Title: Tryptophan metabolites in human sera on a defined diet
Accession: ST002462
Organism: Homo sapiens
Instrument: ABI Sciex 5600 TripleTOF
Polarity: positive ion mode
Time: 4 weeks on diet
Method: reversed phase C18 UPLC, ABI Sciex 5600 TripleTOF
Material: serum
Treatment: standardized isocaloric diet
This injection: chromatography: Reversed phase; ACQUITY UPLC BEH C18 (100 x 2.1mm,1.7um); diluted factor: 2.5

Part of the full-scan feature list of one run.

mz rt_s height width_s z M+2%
494.900 863 9.4e2 18 2 -
353.217 863 7.9e2 9 - -
284.325 865 2.8e4 14 1 2
481.368 865 4.5e3 12 - -
438.348 865 1.7e3 7 - -
280.685 865 1.5e3 11 2 -
298.306 867 3.2e3 14 - -
481.402 867 3.0e3 7 - -
56.052 867 1.6e3 18 - -
263.265 867 6.8e2 14 - -
482.415 869 2.4e4 7 - -
475.362 869 1.9e3 14 2 -
472.885 869 7.3e2 16 2 -
402.310 869 6.2e2 14 1 -
301.173 872 3.2e3 9 1 -
320.291 872 2.5e3 11 - -
280.294 872 2.4e3 14 - -
446.349 872 2.0e3 7 - -
308.328 872 1.7e3 9 1 -
149.037 872 1.2e3 21 - -
283.272 872 8.1e2 9 - -
463.286 872 8.1e2 7 - -
348.325 872 6.6e2 9 - -
453.346 874 1.6e3 14 2 -
449.341 874 6.1e2 21 1 -
442.354 874 6.1e2 18 2 -
479.317 879 3.3e3 9 - -
465.336 879 1.2e3 9 1 -
425.339 879 8.9e2 14 1 -
257.274 879 7.6e2 11 1 -
342.316 879 7.5e2 37 2 -
352.285 883 4.2e3 9 - -
464.366 883 1.6e3 9 - -
431.330 883 7.7e2 21 2 -
200.184 886 9.2e2 7 - -
479.317 888 5.6e3 7 1 6
457.332 888 3.5e3 9 1 -
474.360 888 8.5e2 16 - -
409.313 890 6.5e2 16 - -
228.255 892 3.8e3 7 - -
494.416 892 1.1e3 14 - -
324.325 892 8.3e2 9 - -
214.202 895 1.2e4 9 - -
212.186 895 3.0e3 14 - -
197.173 895 2.9e3 14 - -
195.157 895 1.3e3 11 - -
213.170 895 1.3e3 14 - -
177.144 895 9.6e2 11 - -
451.216 897 3.6e3 9 1 -
473.200 897 1.4e3 9 1 -
493.393 897 6.4e2 18 2 -
352.285 899 1.4e4 9 1 3
172.149 899 4.8e3 7 - -
155.121 899 3.4e3 11 - -
194.134 899 2.6e3 7 - -
109.110 899 2.1e3 14 - -
135.092 899 2.0e3 7 - -
306.274 899 1.9e3 11 - -
350.269 899 1.3e3 9 - -
312.287 899 1.2e3 9 1 -
125.106 899 9.3e2 9 - -
183.156 899 9.2e2 7 - -
375.364 899 7.9e2 11 - -
107.094 899 6.5e2 9 - -
482.372 906 1.2e3 18 2 -
493.334 911 5.8e3 7 - -
471.350 911 3.2e3 7 - -
488.380 911 9.3e2 9 - -
460.355 911 6.7e2 11 2 -
323.256 911 6.7e2 11 - -
172.149 913 3.4e3 7 - -
155.121 913 2.8e3 7 - -
109.110 913 1.6e3 9 - -
278.278 913 1.4e3 16 - -
171.118 913 1.0e3 9 - -
125.106 913 6.6e2 9 - -
352.285 915 5.4e3 7 - -
194.135 915 1.7e3 7 - -
306.274 915 1.1e3 7 - -
254.275 918 7.7e3 7 1 -
321.276 918 6.0e2 11 1 -
310.344 920 5.5e4 11 1 -
416.363 920 3.0e3 9 1 -
312.357 920 2.1e3 16 1 5
409.303 920 1.8e3 7 - -
293.316 920 7.6e2 11 1 -
349.313 922 1.5e3 7 - -
315.210 922 1.5e3 9 - -
331.299 922 6.2e2 9 - -
482.380 927 5.2e3 9 - -
281.695 927 2.0e3 9 2 -
309.238 927 1.5e3 9 1 -
290.682 927 6.4e2 9 - -
254.274 929 2.3e3 9 - -
473.400 938 1.3e3 11 1 -
429.368 938 1.0e3 14 1 -
283.294 941 9.4e3 12 1 -
265.281 941 7.2e3 12 1 3
451.217 941 2.9e3 12 1 -
473.201 941 1.5e3 12 1 -
247.268 943 1.5e3 12 - -
410.810 943 9.9e2 16 2 -
326.343 943 8.7e2 9 - -
348.326 943 8.3e2 9 - -
397.379 943 7.9e2 21 2 -
349.316 943 6.2e2 11 - -
449.201 948 5.5e3 9 1 -
485.368 948 2.8e3 9 1 -
471.186 948 1.5e3 12 1 -
469.443 948 1.4e3 12 1 -
264.268 948 9.5e2 7 - -
336.364 948 7.0e2 11 - -
491.429 948 6.4e2 14 1 -
466.383 957 2.8e3 14 1 -
280.294 964 4.8e4 14 1 2
263.265 964 5.1e3 16 1 -
302.279 964 1.8e3 16 1 -
245.252 964 1.3e3 16 1 -
310.345 966 3.5e3 18 1 4
311.348 968 9.4e2 16 1 -
268.292 973 1.8e3 7 - -
255.224 973 1.5e3 9 - -
343.325 973 1.3e3 51 2 -
380.320 975 1.2e3 9 1 -
303.265 982 1.8e3 7 - -
283.294 982 7.6e2 16 1 -
355.325 987 1.5e3 9 - -
336.317 989 4.2e3 21 2 -
380.320 989 1.8e3 9 1 -
338.379 998 6.5e4 23 1 4
279.262 998 7.0e3 9 1 -
321.351 998 1.3e3 21 1 -
443.385 998 1.3e3 16 - -
487.416 998 1.2e3 18 1 -
399.353 998 8.0e2 21 - -
360.363 998 7.5e2 30 - -
437.337 1001 2.6e3 11 1 5
370.353 1001 6.1e2 67 - -
329.308 1003 2.8e3 16 2 -
397.340 1003 8.6e2 7 1 -
184.091 1003 7.8e2 44 - -
319.334 1003 6.8e2 14 - -
336.363 1005 6.0e3 14 1 -
256.290 1012 7.4e4 9 1 3
380.320 1012 1.2e3 7 1 -
255.483 1012 7.7e2 9 - -
413.313 1019 1.8e4 21 1 6
356.334 1019 3.3e3 28 2 -
392.332 1021 3.0e3 18 1 -
113.142 1021 6.7e2 18 - -
149.037 1024 1.8e3 18 1 -
279.189 1024 1.7e3 18 1 -
399.370 1024 1.5e3 7 1 -
261.176 1024 1.1e3 25 1 -
391.328 1028 1.1e4 18 - -
436.392 1028 6.4e2 16 - -
370.396 1037 1.8e3 9 - -
478.384 1037 1.6e3 11 1 -
398.808 1037 1.1e3 14 2 -
122.106 1037 1.1e3 9 - -
282.309 1049 2.1e5 14 1 3
265.281 1049 6.2e3 11 1 3
304.294 1049 3.4e3 14 1 -
281.419 1049 2.3e3 14 - -
247.268 1049 2.2e3 11 1 -
329.284 1049 1.6e3 9 1 -
283.013 1051 3.1e3 7 - -
467.422 1051 7.4e2 14 - -
269.255 1053 2.7e3 9 1 -
237.245 1053 7.1e2 11 1 -
255.258 1056 8.7e2 11 - -
478.384 1060 6.9e2 34 - -
313.308 1065 7.0e2 11 - -
283.312 1067 2.1e4 18 1 1
265.280 1070 2.2e3 18 1 -
304.294 1070 7.8e2 18 - -
247.268 1070 6.4e2 16 - -
281.420 1070 6.2e2 14 - -
282.309 1074 8.0e4 18 - -
305.281 1081 6.5e3 9 1 -
287.268 1081 8.4e2 9 - -
358.684 1081 7.8e2 9 - -
56.052 1086 1.4e3 32 - -
184.091 1095 1.7e3 32 1 -
60.048 1095 1.3e3 117 - -
371.307 1095 8.7e2 37 2 -
343.325 1099 1.2e4 37 2 -
270.308 1104 7.3e2 9 - -
357.339 1106 8.5e2 11 1 -
263.265 1109 6.7e3 11 1 -
281.278 1109 6.6e3 11 1 3
245.252 1109 1.3e3 11 1 -
122.106 1113 9.2e2 90 - -
331.300 1118 1.0e3 11 1 -
398.807 1136 1.4e3 37 2 -
369.392 1143 5.0e3 41 - -
411.817 1150 7.2e2 21 2 -
370.396 1152 1.5e3 39 1 -
342.316 1152 1.3e3 25 2 -
478.383 1152 9.4e2 11 - -
